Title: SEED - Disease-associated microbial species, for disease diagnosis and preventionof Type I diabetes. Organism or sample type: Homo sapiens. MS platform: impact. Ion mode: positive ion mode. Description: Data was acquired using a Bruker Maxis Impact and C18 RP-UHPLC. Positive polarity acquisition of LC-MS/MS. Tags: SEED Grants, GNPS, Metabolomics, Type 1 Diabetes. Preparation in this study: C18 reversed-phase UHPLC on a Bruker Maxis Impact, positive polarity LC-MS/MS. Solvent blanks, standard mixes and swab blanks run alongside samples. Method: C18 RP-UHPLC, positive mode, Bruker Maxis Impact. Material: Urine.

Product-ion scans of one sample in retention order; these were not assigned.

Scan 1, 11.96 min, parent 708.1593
Dominant (>20%): 706.1508,706.4854

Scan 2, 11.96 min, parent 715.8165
Dominant (>20%): 226.9509,715.8195 | Intermediate (5-20%): 117.0904,158.9648,371.2387,389.2547,409.2692,438.2932,447.2949,467.3112,496.3293,505.3327,554.3791,563.3824,621.4169,644.6038,679.4609,695.2344,695.4794,695.9812,712.1434,712.4861

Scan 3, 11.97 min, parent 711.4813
Dominant (>20%): 707.4898,707.8243,708.1578 | Intermediate (5-20%): 686.8023,687.1387,687.4752,706.4830,706.8231,707.1560,708.4926,709.4901,709.7400,711.4757 | Minor (<5%): 226.9531,365.1353,366.1429,644.5939,687.8054,694.9756,695.2252,695.4737,708.8200

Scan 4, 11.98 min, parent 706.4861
Dominant (>20%): 706.4858 | Minor (<5%): 226.9510

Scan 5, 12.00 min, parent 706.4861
Dominant (>20%): 706.4860 | Minor (<5%): 226.9508,703.5856

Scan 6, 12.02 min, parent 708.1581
Dominant (>20%): 706.1514,706.4861

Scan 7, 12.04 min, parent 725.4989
Dominant (>20%): 706.1516,706.4868,706.8220,707.1545 | Intermediate (5-20%): 707.4877,725.4974

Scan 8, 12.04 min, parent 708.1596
Dominant (>20%): 706.1510,706.4856

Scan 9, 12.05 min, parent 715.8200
Dominant (>20%): 715.8188 | Intermediate (5-20%): 117.0907,175.1324,186.1241,226.9510,389.2530,409.2682,438.2841,447.2950,467.3086,621.4241,679.4549,695.9778 | Minor (<5%): 158.9622,371.2411,496.3275,563.3767,695.2327,695.4709,700.1431,700.4929,700.8135

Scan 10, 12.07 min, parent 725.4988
Dominant (>20%): 706.1513,706.4866,706.8207,707.1550 | Intermediate (5-20%): 707.4898,725.4973 | Minor (<5%): 707.8251

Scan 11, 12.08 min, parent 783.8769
Dominant (>20%): 783.8764 | Intermediate (5-20%): 226.9530,706.1533,706.4836,706.8171 | Minor (<5%): 90.9771,158.9637,226.9142,243.9322,265.9630,362.9335,398.8743,447.9073,466.8651,496.3313,707.1553,707.4883,725.4978,725.8334,726.1726,726.5041

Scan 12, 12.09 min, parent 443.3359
Dominant (>20%): 443.3344 | Intermediate (5-20%): 158.9622 | Minor (<5%): 179.0684,441.3103

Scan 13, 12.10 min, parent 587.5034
Dominant (>20%): 587.5023 | Intermediate (5-20%): 158.9632,226.9527,305.2406 | Minor (<5%): 90.9765,243.9404,306.2534,584.5068,585.5072

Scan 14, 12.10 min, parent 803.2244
Dominant (>20%): 803.2247 | Intermediate (5-20%): 226.9516,706.1518,783.5443,783.8774,784.2128,784.5481 | Minor (<5%): 158.9667,243.9408,265.9606,362.9256,430.9202,525.8456,706.4918,706.8123,707.1543,799.8705,800.0400,800.5494

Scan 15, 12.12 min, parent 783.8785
Dominant (>20%): 226.9533,783.8746 | Intermediate (5-20%): 158.9633,466.8624,706.1550,706.4804,706.8212,725.5048 | Minor (<5%): 90.9772,243.9436,330.8847,362.9254,379.9157,398.8756,420.8538,447.9079,488.8435,534.8521,707.1569,725.8315,726.5045,781.5120

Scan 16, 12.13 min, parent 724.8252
Dominant (>20%): 706.1514,706.4869,706.8196 | Intermediate (5-20%): 707.1540,707.4896,724.8286 | Minor (<5%): 226.9523

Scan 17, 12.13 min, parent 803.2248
Dominant (>20%): 803.2238 | Intermediate (5-20%): 158.9649,226.9514,783.5386,783.8774,784.2122,784.5463 | Minor (<5%): 90.9728,243.9429,362.9303,420.8326,706.1458,706.5022,706.8195,784.8871

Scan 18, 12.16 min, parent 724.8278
Dominant (>20%): 706.1522,706.4867,706.8206 | Intermediate (5-20%): 226.9523,410.4684,707.1524,707.4902,724.8274 | Minor (<5%): 158.9637,320.8627,707.8230

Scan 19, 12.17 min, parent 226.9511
Dominant (>20%): 90.9766 | Intermediate (5-20%): 148.0875,158.9644
